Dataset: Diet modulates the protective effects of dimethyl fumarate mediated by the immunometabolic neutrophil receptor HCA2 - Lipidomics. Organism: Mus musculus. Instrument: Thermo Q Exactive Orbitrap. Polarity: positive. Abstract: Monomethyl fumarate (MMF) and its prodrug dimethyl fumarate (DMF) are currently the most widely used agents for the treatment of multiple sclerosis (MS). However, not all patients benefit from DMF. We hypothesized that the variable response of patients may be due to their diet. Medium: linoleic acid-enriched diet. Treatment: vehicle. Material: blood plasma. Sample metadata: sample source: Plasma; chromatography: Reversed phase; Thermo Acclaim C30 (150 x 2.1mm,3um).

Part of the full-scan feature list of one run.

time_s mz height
1002 854.697 1.8e6
1002 1266.200 1.5e6
1002 1404.150 1.5e6
1002 586.591 1.3e6
1002 1367.201 9.2e5
1002 918.694 8.8e5
1002 810.638 7.9e5
1002 763.582 5.8e5
1002 892.676 5.8e5
1002 874.666 5.1e5
1002 758.628 4.6e5
1002 1191.636 4.0e5
1002 1000.769 2.7e5
1002 832.582 2.6e5
1002 781.556 2.2e5
1004 905.669 1.2e7
1004 973.657 3.4e6
1004 1652.374 3.0e6
1004 1041.644 2.3e6
1004 818.663 1.5e6
1004 1630.391 1.4e6
1004 1491.315 1.2e6
1004 853.654 1.1e6
1004 838.183 1.1e6
1004 895.640 1.0e6
1004 919.689 1.0e6
1004 922.659 9.2e5
1004 1177.619 9.1e5
1004 1530.267 7.7e5
1004 778.608 7.4e5
1004 1245.028 6.5e5
1004 1123.649 5.8e5
1004 1055.660 5.8e5
1004 1024.771 5.2e5
1004 1279.023 5.2e5
1004 1502.246 4.9e5
1004 906.172 4.7e5
1004 1720.358 4.7e5
1004 1245.606 4.2e5
1004 920.710 4.0e5
1004 1381.506 3.7e5
1004 1347.010 3.5e5
1004 660.568 3.4e5
1004 940.166 3.4e5
1004 1313.016 3.4e5
1004 1099.605 3.0e5
1004 874.749 3.0e5
1004 1126.621 2.8e5
1004 840.644 2.6e5
1004 1058.630 2.5e5
1004 1167.591 2.3e5
1004 1415.501 2.2e5
1004 899.652 2.1e5
1008 1109.632 1.4e6
1008 987.674 5.8e5
1008 963.628 5.2e5
1008 547.472 4.4e5
1008 872.177 3.9e5
1008 990.647 3.3e5
1008 904.714 3.3e5
1010 829.686 1.6e6
1010 866.660 1.0e6
1010 1031.614 4.1e5
1010 780.551 3.4e5
1010 934.648 3.1e5
1010 629.549 2.5e5
1010 986.777 2.4e5
1011 844.678 4.9e6
1011 998.756 4.4e5
1011 1048.795 3.9e5
1011 1313.596 2.2e5
1013 1649.373 2.8e6
1013 1646.370 1.7e6
1013 614.624 1.1e6
1013 1525.261 3.9e5
1013 1718.363 3.0e5
1013 970.652 2.9e5
1013 842.696 2.0e5
1015 632.634 7.8e6
1015 902.666 1.0e6
1015 786.638 6.2e5
1015 1038.642 5.7e5
1015 1625.394 3.7e5
1015 866.705 3.3e5
1015 1106.629 2.8e5
1015 844.722 2.7e5
1015 809.627 2.6e5
1015 892.639 2.4e5
1015 1174.619 2.3e5
1015 786.693 2.1e5
1015 835.602 2.1e5
1018 920.312 6.8e6
1018 753.580 2.6e5
1018 1551.276 2.0e5
1020 675.554 7.7e6
1020 672.627 5.9e6
1020 650.645 4.8e6
1020 670.598 4.5e6
1020 739.585 4.4e6
1020 734.630 3.2e6
1020 630.619 9.9e5
1020 453.394 6.4e5
1020 691.529 6.0e5
1020 950.759 5.3e5
1020 648.630 5.2e5
1020 916.678 4.9e5
1020 517.426 4.6e5
1020 755.560 4.2e5
1020 1328.120 3.3e5
1020 467.410 2.8e5
1020 1392.152 2.2e5
1020 717.604 2.1e5
1020 984.667 2.0e5
1022 894.696 3.9e6
1025 789.601 8.5e6
1025 784.647 7.3e6
1025 805.576 1.3e6
1025 1000.776 5.3e5
1025 767.621 4.2e5
1025 567.442 3.9e5
1025 842.719 2.2e5
1027 701.571 8.9e5
1027 696.615 6.0e5
1030 646.613 5.0e6
1030 624.630 3.4e6
1030 606.620 8.9e5
1030 1055.301 4.7e5
1030 1054.300 4.4e5
1030 836.650 2.1e5
1032 684.629 9.0e5
1032 812.655 4.7e5
1032 644.636 3.6e5
1032 1024.797 2.9e5
1036 769.612 1.9e6
1036 747.630 1.8e6
1036 761.627 1.3e6
1036 756.672 5.7e5
1036 729.580 4.5e5
1036 477.337 3.6e5
1036 485.399 3.2e5
1037 870.696 5.9e6
1037 818.721 1.2e6
1037 892.678 6.1e5
1037 727.586 3.6e5
1037 782.687 3.5e5
1037 835.642 3.1e5
1037 788.647 2.5e5
1037 840.705 2.5e5
1037 751.624 2.5e5
1037 960.666 2.4e5
1037 773.602 2.1e5
1039 668.655 1.3e7
1039 650.645 1.7e6
1039 1358.287 6.6e5
1039 759.612 6.0e5
1039 986.758 5.1e5
1039 836.695 4.6e5
1039 733.613 3.9e5
1039 706.612 3.3e5
1039 1405.233 2.6e5
1039 758.622 2.4e5
1039 1030.724 2.3e5
1039 722.631 2.2e5
1039 962.588 2.0e5
1041 618.619 1.2e7
1041 636.629 5.3e6
1041 1294.234 2.1e6
1041 1326.260 1.9e6
1041 600.608 1.3e6
1041 742.669 5.2e5
1041 754.655 5.2e5
1041 1008.740 3.3e5
1041 780.672 2.5e5
1041 702.676 2.2e5
1041 1397.246 2.0e5
1043 674.585 5.0e5
1043 1012.771 2.6e5
1043 695.678 2.4e5
1045 705.579 5.5e5
1045 785.626 2.3e5
1046 1401.223 8.3e5
1046 976.777 2.3e5
1046 921.717 2.2e5
1048 765.600 1.2e7
1048 543.440 6.2e5
1051 760.643 1.2e7
1051 848.693 1.7e6
1053 829.714 1.0e7
1053 851.697 1.7e6
1053 961.519 1.6e6
1053 858.692 1.4e6
1053 854.699 1.3e6
1053 786.635 1.0e6
1053 774.637 7.5e5
1056 1372.118 7.7e6
1056 757.553 6.9e6
1056 1424.131 4.7e6
1056 1357.320 2.5e6
1056 893.526 2.2e6
1056 722.699 1.4e6
